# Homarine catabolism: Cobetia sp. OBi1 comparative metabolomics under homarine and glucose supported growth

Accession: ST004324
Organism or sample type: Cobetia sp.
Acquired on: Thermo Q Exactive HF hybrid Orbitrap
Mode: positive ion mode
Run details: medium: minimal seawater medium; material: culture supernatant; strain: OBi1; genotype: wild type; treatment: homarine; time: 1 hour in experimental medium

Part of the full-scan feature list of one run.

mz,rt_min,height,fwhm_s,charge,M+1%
123.081,4.80,4.3e4,12,-,-
96.289,4.80,4.2e4,11,-,-
126.103,4.80,3.5e4,4,-,-
95.976,4.80,2.8e4,15,-,-
135.067,4.80,2.7e4,13,-,-
98.049,4.82,9.6e4,18,-,-
492.325,4.82,8.9e4,90,-,-
286.160,4.82,8.1e4,32,-,-
120.057,4.82,4.0e4,24,-,-
65.027,4.82,3.6e4,163,-,-
97.085,4.82,3.4e4,15,-,-
140.144,4.82,3.4e4,14,-,-
148.112,4.82,3.0e4,10,-,-
189.114,4.82,2.6e4,11,-,-
180.982,4.83,4.2e4,47,-,-
140.071,4.83,4.2e4,34,-,-
228.233,4.83,4.0e4,20,-,-
178.123,4.83,3.9e4,37,-,-
129.103,4.83,3.6e4,11,-,-
216.124,4.83,3.3e4,16,-,-
123.395,4.83,2.9e4,6,-,-
157.170,4.83,2.9e4,13,-,-
84.081,4.83,2.9e4,10,-,-
101.080,4.83,2.5e4,8,-,-
264.160,4.83,2.4e4,7,-,-
191.082,4.83,2.4e4,6,-,-
156.029,4.85,3.8e4,10,-,-
309.086,4.85,3.4e4,7,-,-
207.124,4.85,3.2e4,38,-,-
124.076,4.85,3.1e4,14,-,-
334.311,4.85,2.9e4,5,-,-
191.111,4.85,2.7e4,16,-,-
154.087,4.85,2.4e4,10,-,-
183.102,4.85,2.2e4,9,-,-
181.015,4.87,4.8e4,20,-,-
134.097,4.87,2.9e4,11,-,-
95.050,4.87,2.4e4,6,-,-
241.111,4.88,1.2e5,39,-,-
105.045,4.88,9.0e4,9,-,-
127.051,4.88,8.6e4,14,-,-
234.186,4.88,4.6e4,29,-,-
142.087,4.88,3.3e4,23,-,-
162.066,4.88,3.1e4,9,-,-
200.969,4.88,2.2e4,8,-,-
150.066,4.88,2.2e4,6,-,-
220.170,4.90,3.0e4,12,-,-
128.071,4.90,2.7e4,10,-,-
120.058,4.90,2.7e4,7,-,-
123.441,4.90,2.6e4,4,-,-
73.040,4.90,2.3e4,9,-,-
181.102,4.91,9.6e4,24,-,-
203.101,4.91,3.6e4,11,-,-
314.147,4.91,3.4e4,8,-,-
151.087,4.91,3.1e4,8,-,-
170.023,4.91,3.0e4,8,-,-
270.149,4.91,2.6e4,8,-,-
79.038,4.91,2.6e4,9,-,-
230.045,4.91,2.3e4,7,-,-
249.103,4.93,8.4e4,31,-,-
358.984,4.93,5.9e4,15,-,-
212.074,4.93,5.8e4,9,-,-
193.134,4.93,4.3e4,8,-,-
475.298,4.93,4.3e4,68,-,-
279.160,4.93,3.9e4,14,-,-
140.082,4.93,3.0e4,13,-,-
111.081,4.93,2.2e4,6,-,-
147.055,4.94,1.6e5,39,-,-
225.030,4.94,6.5e4,26,-,-
88.113,4.94,4.7e4,9,-,-
680.481,4.94,4.7e4,20,-,-
126.055,4.94,3.9e4,20,-,-
413.988,4.94,3.8e4,30,-,-
371.327,4.94,3.4e4,6,-,-
84.045,4.94,2.9e4,11,-,-
245.096,4.94,2.7e4,10,-,-
128.082,4.94,2.5e4,12,-,-
134.072,4.94,2.5e4,11,-,-
258.080,4.94,2.5e4,9,-,-
160.097,4.94,2.3e4,10,-,-
84.058,4.94,2.1e4,14,-,-
314.092,4.96,6.5e4,12,-,-
210.197,4.96,4.5e4,13,-,-
512.096,4.96,4.2e4,17,-,-
493.328,4.96,4.2e4,10,-,-
172.097,4.96,3.3e4,15,-,-
115.051,4.96,2.2e4,6,-,-
256.264,4.97,1.1e5,23,-,-
329.280,4.97,5.4e4,33,-,-
134.091,4.97,3.5e4,13,-,-
213.094,4.97,3.1e4,15,-,-
143.082,4.97,2.8e4,30,-,-
227.100,4.97,2.8e4,6,-,-
294.124,4.99,8.4e4,194,-,-
117.066,4.99,4.7e4,11,-,-
371.093,4.99,4.3e4,18,-,-
292.015,5.00,1.3e5,22,-,-
313.144,5.00,1.2e5,109,-,-
214.984,5.00,4.1e4,12,-,-
95.086,5.00,3.8e4,40,-,-
168.026,5.03,1.8e5,28,-,-
114.067,5.03,6.3e4,7,-,-
62.061,5.05,2.0e5,74,-,-
105.045,5.05,9.4e4,4,-,-
223.977,5.05,8.5e4,25,-,-
84.064,5.08,1.9e5,54,-,-
97.077,6.12,2.1e5,12,-,-
207.018,6.12,1.7e5,23,-,-
308.161,6.16,1.5e5,7,-,-
136.051,6.18,1.9e5,8,-,-
123.444,6.21,1.3e5,9,-,-
492.324,6.21,1.1e5,23,-,-
343.296,6.24,1.4e5,7,-,-
188.092,6.24,1.4e5,20,-,-
300.159,6.25,1.3e5,22,-,-
134.118,6.27,1.6e5,16,-,-
499.188,6.27,1.5e5,14,-,-
98.072,6.27,1.3e5,88,-,-
98.097,6.27,1.2e5,18,-,-
111.056,6.27,6.9e4,10,-,-
111.067,6.28,1.2e5,6,-,-
234.077,6.31,1.6e5,38,-,-
312.196,6.31,1.0e5,14,-,-
136.051,6.31,9.1e4,5,-,-
85.077,6.34,1.2e5,30,-,-
360.181,6.34,1.1e5,7,-,-
89.108,6.34,9.4e4,12,-,-
96.081,6.36,1.8e5,57,-,-
326.175,6.36,9.9e4,6,-,-
199.083,6.40,1.6e5,16,-,-
277.200,6.40,1.5e5,54,-,-
150.027,6.40,1.2e5,11,-,-
285.168,6.42,1.7e5,15,-,-
93.041,6.42,1.6e5,24,-,-
116.108,6.42,1.1e5,47,-,-
118.087,6.42,1.1e5,7,-,-
194.118,6.43,1.9e5,52,-,-
119.069,6.43,1.2e5,11,-,-
126.067,6.43,8.6e4,14,-,-
125.071,6.45,2.1e5,26,-,-
125.082,6.45,2.1e5,45,-,-
227.886,6.45,1.3e5,5,-,-
353.937,6.45,1.0e5,15,-,-
405.054,6.45,7.9e4,6,-,-
123.446,6.46,9.0e4,6,-,-
115.123,6.51,1.8e5,37,-,-
241.110,6.51,1.4e5,29,-,-
354.099,6.51,1.1e5,12,-,-
450.194,6.51,1.0e5,23,-,-
343.296,6.52,1.4e5,47,-,-
313.144,6.52,1.2e5,14,-,-
241.155,6.52,1.1e5,15,-,-
106.053,6.52,9.7e4,13,-,-
227.882,6.54,1.3e5,11,-,-
111.056,6.55,7.5e4,13,-,-
520.355,6.55,6.3e4,9,-,-
265.004,6.58,1.9e5,76,-,-
241.111,6.58,7.2e4,9,-,-
131.163,6.60,2.0e5,25,-,-
101.072,6.60,1.5e5,54,-,-
79.042,6.60,1.5e5,36,-,-
269.035,6.64,1.5e5,43,-,-
125.038,6.64,9.4e4,16,-,-
106.029,6.64,8.4e4,8,-,-
111.064,6.66,5.2e4,5,-,-
294.124,6.67,1.2e5,9,-,-
255.101,6.67,7.4e4,7,-,-
119.069,6.69,1.2e5,17,-,-
354.099,6.69,6.5e4,6,-,-
123.379,6.69,6.3e4,8,-,-
75.101,6.72,1.8e5,10,-,-
193.002,6.72,8.9e4,10,-,-
383.400,6.73,1.1e5,21,-,-
353.937,6.73,1.0e5,15,-,-
202.017,6.75,1.1e5,13,-,-
114.055,6.75,7.1e4,10,-,-
92.050,6.78,1.3e5,17,-,-
120.064,6.78,1.1e5,4,-,-
138.011,6.79,1.3e5,44,-,-
140.056,6.81,1.3e5,13,-,-
102.092,6.85,1.9e5,49,-,-
227.882,6.87,1.7e5,38,-,-
99.056,6.87,1.1e5,6,-,-
193.002,6.88,8.2e4,5,-,-
95.063,6.90,8.4e4,14,-,-
202.098,6.93,2.1e5,65,-,-
137.047,6.93,1.4e5,30,-,-
138.099,6.94,1.4e5,6,-,-
120.064,6.94,1.0e5,7,-,-
131.118,6.96,1.1e5,17,-,-
128.070,6.97,1.8e5,13,-,-
225.208,6.97,1.5e5,69,-,-
230.248,6.97,1.1e5,7,-,-
85.077,6.97,9.4e4,9,-,-
75.056,6.99,2.0e5,31,-,-
268.015,6.99,1.5e5,54,-,-
228.069,6.99,1.5e5,40,-,-
110.072,7.00,1.9e5,30,-,-
383.400,7.01,1.1e5,14,-,-
290.269,7.01,1.0e5,7,-,-
255.101,7.01,9.9e4,8,-,-
112.051,7.01,9.1e4,4,-,-
226.119,7.06,1.1e5,11,-,-
140.056,7.07,1.1e5,18,-,-
138.098,7.11,2.0e5,22,-,-
245.981,7.12,1.3e5,49,-,-
353.937,7.12,1.2e5,11,-,-
347.066,7.14,1.9e5,34,-,-
155.054,7.14,9.6e4,11,-,-
137.904,7.15,1.5e5,6,-,-
138.011,7.17,1.4e5,7,-,-
227.878,7.17,1.4e5,4,-,-
228.069,7.18,1.1e5,5,-,-
92.050,7.20,1.1e5,14,-,-
140.056,7.20,1.1e5,10,-,-
287.008,7.21,1.3e5,43,-,-
313.144,7.21,9.5e4,271,-,-
138.140,7.23,1.6e5,14,-,-
274.274,7.23,1.1e5,4,-,-
140.056,7.23,1.1e5,10,-,-
211.144,7.24,1.0e5,7,-,-
100.937,7.24,9.8e4,13,-,-
119.992,7.26,1.8e5,18,-,-
137.047,7.26,1.5e5,11,-,-
268.014,7.26,1.4e5,9,-,-
138.175,7.27,2.0e5,25,-,-
160.037,7.27,1.9e5,9,-,-
119.069,7.27,1.3e5,49,-,-
90.092,7.27,9.0e4,12,-,-
98.097,7.27,7.8e4,32,-,-
318.059,7.29,1.6e5,23,-,-
137.937,7.29,1.5e5,11,-,-
137.904,7.30,1.3e5,11,-,-
137.936,7.32,1.9e5,36,-,-
89.108,7.32,1.3e5,36,-,-
101.072,7.32,1.3e5,329,-,-
353.937,7.32,9.1e4,16,-,-
67.042,7.32,5.5e4,5,-,-
138.175,7.33,1.4e5,9,-,-
165.988,7.33,1.2e5,11,-,-
138.012,7.33,1.1e5,9,-,-
112.062,7.36,9.5e4,15,-,-
137.970,7.38,2.0e5,16,-,-
141.001,7.39,1.7e5,113,-,-
269.035,7.39,1.0e5,129,-,-
111.067,7.41,2.1e5,24,-,-
189.066,7.41,9.5e4,13,-,-
411.990,7.41,5.5e4,15,-,-
62.073,7.42,7.5e4,12,-,-
376.141,7.42,5.9e4,29,-,-
84.056,7.42,4.8e4,13,-,-
277.200,7.44,1.4e5,269,-,-
230.248,7.44,1.0e5,19,-,-
343.296,7.44,8.5e4,6,-,-
112.076,7.44,7.0e4,6,-,-
102.034,7.44,6.7e4,12,-,-
354.052,7.44,5.9e4,14,-,-
125.082,7.45,1.3e5,99,-,-
126.105,7.45,1.3e5,11,-,-
132.102,7.45,1.2e5,15,-,-
290.269,7.45,1.0e5,33,-,-
272.970,7.45,6.7e4,16,-,-
396.395,7.47,7.9e4,33,-,-
250.051,7.47,7.2e4,20,-,-
157.134,7.47,5.7e4,37,-,-
358.202,7.47,5.2e4,14,-,-
111.064,7.47,5.1e4,26,-,-
492.325,7.47,4.5e4,37,-,-
67.042,7.48,5.9e4,19,-,-
86.097,7.48,4.9e4,17,-,-
125.043,7.48,4.8e4,31,-,-
210.197,7.48,4.3e4,11,-,-
166.059,7.48,4.3e4,10,-,-
104.037,7.48,3.8e4,66,-,-
157.170,7.50,6.1e4,25,-,-
244.264,7.50,3.5e4,21,-,-
128.954,7.50,3.1e4,12,-,-
77.039,7.51,3.0e4,5,-,-
122.072,7.53,3.6e4,13,-,-
227.882,7.53,3.6e4,7,-,-
136.087,7.53,3.6e4,75,-,-
340.268,7.53,3.5e4,11,-,-
123.449,7.53,2.7e4,13,-,-
261.121,7.54,6.2e4,11,-,-
278.995,7.54,5.9e4,10,-,-
139.988,7.54,4.7e4,24,-,-
125.091,7.54,3.8e4,23,-,-
117.103,7.54,2.6e4,11,-,-
166.108,7.56,6.7e4,19,-,-
182.191,7.56,3.2e4,14,-,-
279.160,7.56,3.0e4,6,-,-
436.342,7.56,2.6e4,13,-,-
209.092,7.56,2.6e4,9,-,-
369.135,7.56,2.5e4,10,-,-
239.149,7.56,2.4e4,5,-,-
153.077,7.56,2.1e4,11,-,-
111.067,7.57,1.8e5,23,-,-
106.053,7.57,5.4e4,17,-,-
186.113,7.57,3.6e4,14,-,-
170.118,7.57,2.7e4,8,-,-
318.301,7.57,2.2e4,7,-,-
193.002,7.59,4.3e4,55,-,-
217.108,7.59,2.5e4,16,-,-
258.040,7.59,2.1e4,6,-,-
198.124,7.61,2.5e4,5,-,-
152.036,7.61,2.5e4,11,-,-
124.076,7.61,2.1e4,11,-,-
141.051,7.62,1.4e5,26,-,-
103.087,7.62,3.8e4,13,-,-
94.547,7.62,3.3e4,7,-,-
159.149,7.62,3.1e4,8,-,-
343.155,7.62,2.9e4,7,-,-
258.076,7.62,2.8e4,10,-,-
680.481,7.62,2.6e4,8,-,-
371.327,7.62,2.3e4,6,-,-
139.087,7.62,2.3e4,14,-,-
129.077,7.62,2.2e4,11,-,-
115.123,7.64,1.7e5,120,-,-
315.301,7.64,3.9e4,94,-,-
121.029,7.64,3.1e4,17,-,-
234.186,7.64,3.1e4,8,-,-
339.182,7.64,2.7e4,23,-,-
251.223,7.64,2.6e4,5,-,-
122.548,7.64,2.5e4,15,-,-
123.092,7.65,4.8e4,91,-,-
84.058,7.65,3.2e4,12,-,-
151.087,7.65,3.1e4,61,-,-
340.084,7.65,3.0e4,20,-,-
299.044,7.65,2.9e4,7,-,-
230.140,7.65,2.5e4,12,-,-
100.040,7.65,2.4e4,10,-,-
145.080,7.65,2.3e4,7,-,-
99.092,7.65,2.3e4,4,-,-
101.108,7.65,2.2e4,6,-,-
142.061,7.65,2.2e4,6,-,-
172.097,7.65,2.1e4,6,-,-
139.143,7.67,2.1e5,15,-,-
283.070,7.67,1.4e5,19,-,-
274.274,7.67,1.2e5,261,-,-
354.099,7.67,9.3e4,48,-,-
100.051,7.67,5.9e4,17,-,-
140.062,7.67,5.9e4,17,-,-
721.508,7.67,2.8e4,17,-,-
318.112,7.67,2.4e4,14,-,-
174.055,7.68,9.5e4,16,-,-
420.333,7.68,4.1e4,46,-,-
303.104,7.68,3.9e4,21,-,-
136.062,7.68,3.6e4,9,-,-
151.098,7.68,3.1e4,32,-,-
137.108,7.68,2.8e4,14,-,-
172.153,7.68,2.7e4,17,-,-
180.102,7.68,2.2e4,7,-,-
209.043,7.70,1.0e5,13,-,-
226.181,7.70,4.9e4,129,-,-
123.081,7.70,3.3e4,32,-,-
61.049,7.70,3.1e4,15,-,-
263.084,7.72,1.3e5,21,-,-
521.155,7.72,8.2e4,11,-,-
349.166,7.72,6.3e4,16,-,-
263.073,7.72,3.2e4,13,-,-
310.045,7.72,2.9e4,11,-,-
98.061,7.72,2.8e4,29,-,-
317.084,7.72,2.3e4,6,-,-
499.171,7.73,1.6e5,14,-,-
286.160,7.73,1.0e5,18,-,-
105.045,7.73,7.8e4,19,-,-
753.252,7.73,7.7e4,9,-,-
759.260,7.73,5.9e4,8,-,-
371.198,7.73,4.4e4,8,-,-
187.144,7.73,4.4e4,16,-,-
338.149,7.73,3.7e4,5,-,-
283.058,7.73,3.4e4,17,-,-
369.140,7.73,3.3e4,8,-,-
500.175,7.75,9.4e4,14,-,-
191.045,7.75,8.3e4,18,-,-
165.114,7.75,7.9e4,188,-,-
238.154,7.75,5.1e4,9,-,-
240.065,7.75,4.5e4,8,-,-
141.034,7.75,4.0e4,20,-,-
517.158,7.75,3.1e4,11,-,-
213.094,7.75,2.7e4,30,-,-
136.051,7.75,2.6e4,13,-,-
202.180,7.75,2.3e4,8,-,-
450.195,7.76,2.1e5,18,1,14
326.175,7.76,1.7e5,18,1,17
138.137,7.76,1.1e5,15,-,-
373.234,7.76,9.5e4,10,-,-
327.206,7.76,8.3e4,14,-,-
607.239,7.76,5.9e4,7,1,59
409.212,7.76,4.8e4,12,-,-
92.132,7.76,4.0e4,8,-,-
137.130,7.76,3.4e4,13,-,-
128.082,7.76,3.0e4,17,-,-
129.103,7.76,2.6e4,19,-,-
472.178,7.78,8.4e4,11,-,-
318.080,7.78,6.5e4,19,-,-
377.242,7.78,5.5e4,14,-,-
710.274,7.78,4.1e4,8,-,-
361.184,7.78,3.6e4,18,-,-
129.139,7.78,3.5e4,14,-,-
382.176,7.78,3.2e4,12,-,-
